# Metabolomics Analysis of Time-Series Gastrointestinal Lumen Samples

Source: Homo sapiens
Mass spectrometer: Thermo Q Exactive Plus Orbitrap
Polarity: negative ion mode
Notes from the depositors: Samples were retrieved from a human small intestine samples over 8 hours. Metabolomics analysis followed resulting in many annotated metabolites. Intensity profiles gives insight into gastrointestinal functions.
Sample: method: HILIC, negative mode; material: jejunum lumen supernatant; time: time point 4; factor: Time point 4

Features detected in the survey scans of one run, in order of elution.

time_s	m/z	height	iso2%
383	500.277	1.2e5	-
383	111.007	8.6e4	-
384	132.866	6.8e5	-
384	448.305	3.1e5	-
384	431.229	1.7e5	-
384	232.930	1.6e5	-
384	216.086	1.3e5	-
384	267.073	4.6e5	-
385	71.012	1.7e5	-
385	288.609	9.3e4	-
386	757.271	1.6e5	14
386	113.023	1.3e5	-
386	142.024	1.2e5	-
386	200.055	8.3e4	-
386	500.266	3.7e5	-
386	149.044	3.5e5	-
386	195.050	3.0e5	-
386	71.012	1.8e5	-
386	87.007	1.3e5	-
386	519.076	1.1e5	-
387	129.018	6.5e5	-
387	131.033	1.4e5	-
387	85.028	1.2e5	-
387	567.316	1.1e5	-
387	111.007	1.0e5	-
387	439.207	9.0e4	-
387	297.104	8.4e4	-
387	132.866	6.7e5	-
387	522.238	1.1e5	-
387	165.018	9.5e4	-
388	255.821	2.4e5	-
388	498.288	1.9e5	-
388	600.227	1.7e5	12
388	197.807	1.2e5	-
388	636.298	1.2e5	13
388	195.809	8.7e4	-
388	289.616	2.1e5	-
388	257.818	2.0e5	-
388	169.833	8.6e4	-
389	462.285	2.4e5	-
389	563.233	2.0e5	-
389	553.204	1.5e5	37
389	115.919	1.4e5	-
389	134.864	5.5e5	-
389	146.937	1.0e5	-
389	348.192	8.6e4	-
389	61.987	2.6e5	-
389	131.033	1.3e5	-
389	530.278	1.8e5	-
390	116.927	4.5e5	-
390	215.032	1.9e5	-
390	71.012	1.8e5	-
390	331.067	1.8e5	-
390	157.035	1.7e5	-
390	227.999	1.1e5	-
390	101.023	9.8e4	-
390	299.053	9.1e4	35
390	228.992	5.0e5	-
390	112.984	4.5e5	-
390	173.008	4.1e5	-
390	61.987	2.8e5	-
390	136.862	2.1e5	-
390	467.263	1.5e5	-
390	111.007	1.2e5	-
390	190.927	1.2e5	-
390	140.984	1.1e5	-
391	343.102	1.6e5	-
391	295.111	1.1e5	-
391	337.092	2.7e5	-
391	144.922	9.6e4	-
392	259.075	4.2e5	6
392	113.023	1.2e5	-
392	142.997	1.4e5	-
392	75.007	8.9e4	-
392	116.024	8.3e4	-
393	368.106	3.2e5	4
393	334.122	2.3e5	-
393	329.063	1.3e5	21
393	229.936	8.5e4	-
393	187.940	4.6e5	-
393	100.932	3.4e5	-
393	65.013	1.9e5	-
394	71.012	1.5e5	-
394	381.048	1.4e5	-
394	132.866	6.3e5	-
394	363.080	1.7e5	-
394	553.300	1.6e5	-
394	443.154	1.0e5	-
394	192.022	9.4e4	-
394	373.062	9.2e4	-
395	87.007	1.5e5	-
395	71.012	1.5e5	-
395	302.150	4.0e5	-
395	435.187	1.4e5	-
395	99.007	2.0e5	-
396	565.300	3.1e5	8
396	132.866	6.3e5	-
396	85.028	1.6e5	-
396	116.927	4.6e5	-
397	208.933	1.1e5	-
397	140.984	1.1e5	-
397	496.267	1.0e5	-
397	132.866	6.5e5	-
397	142.024	2.5e5	-
397	189.029	8.9e4	-
398	611.379	2.7e5	9
398	595.288	1.3e5	-
398	229.080	8.6e4	-
398	574.323	1.3e5	-
398	111.007	8.6e4	-
399	116.927	4.5e5	-
399	599.319	3.9e5	7
399	142.024	4.8e5	-
399	140.009	3.5e5	-
399	97.003	1.9e5	-
399	115.919	1.4e5	-
399	345.972	9.1e4	-
399	457.081	6.0e5	4
399	596.147	1.6e5	10
400	597.303	3.3e5	-
400	420.063	2.2e5	-
400	229.033	1.4e5	-
400	440.250	1.2e5	-
400	663.361	9.7e4	-
400	462.176	1.9e5	-
400	229.071	8.5e4	-
401	115.919	1.4e5	-
402	132.866	5.8e5	-
402	166.016	2.5e5	-
402	314.208	2.1e5	-
402	87.007	1.5e5	-
402	350.184	1.1e5	29
402	334.176	9.3e4	-
402	411.260	1.4e5	-
403	387.071	3.8e5	-
403	139.024	1.1e5	-
403	363.164	4.0e5	-
403	100.932	3.7e5	-
403	85.028	1.5e5	-
403	593.272	1.1e5	-
404	159.028	8.8e4	-
404	132.866	6.6e5	-
404	411.075	4.7e5	3
404	75.007	9.3e4	-
404	100.932	3.3e5	-
404	139.025	2.0e5	-
404	300.056	1.6e5	-
404	144.922	1.1e5	-
405	141.018	1.2e5	-
405	140.984	8.8e4	-
405	238.064	3.6e5	-
405	139.025	2.0e5	-
406	494.311	3.2e5	-
406	567.316	1.0e5	-
406	263.139	6.6e5	-
407	327.134	2.5e5	-
407	87.007	1.6e5	-
407	216.992	9.5e4	-
407	448.160	1.4e5	-
408	61.987	2.4e5	-
408	261.127	8.4e4	-
408	214.995	3.0e5	-
408	315.832	1.7e5	-
408	213.879	1.6e5	-
408	317.829	1.3e5	-
408	261.891	2.4e5	-
408	167.835	1.6e5	-
408	169.833	1.5e5	-
408	263.888	1.3e5	-
408	299.865	1.3e5	-
408	297.868	1.3e5	-
408	171.830	9.5e4	-
409	221.902	4.4e5	-
409	485.165	1.9e5	-
409	177.912	1.8e5	-
409	223.899	1.4e5	-
409	179.839	9.7e4	-
409	181.836	9.1e4	-
409	129.018	6.7e5	-
409	205.838	3.9e5	-
409	207.835	3.4e5	-
409	256.821	2.5e5	-
409	219.844	2.5e5	-
409	183.015	2.4e5	-
409	253.826	2.1e5	-
409	174.838	2.1e5	-
409	258.818	2.1e5	-
409	172.841	2.1e5	-
409	402.121	1.6e5	27
409	545.251	1.5e5	-
409	221.841	1.4e5	-
409	261.812	1.2e5	-
409	150.885	1.1e5	-
409	119.906	1.0e5	-
409	152.882	9.7e4	-
409	515.118	9.5e4	-
409	116.002	9.3e4	-
409	125.872	8.9e4	-
410	70.944	3.8e5	-
410	158.845	3.2e5	-
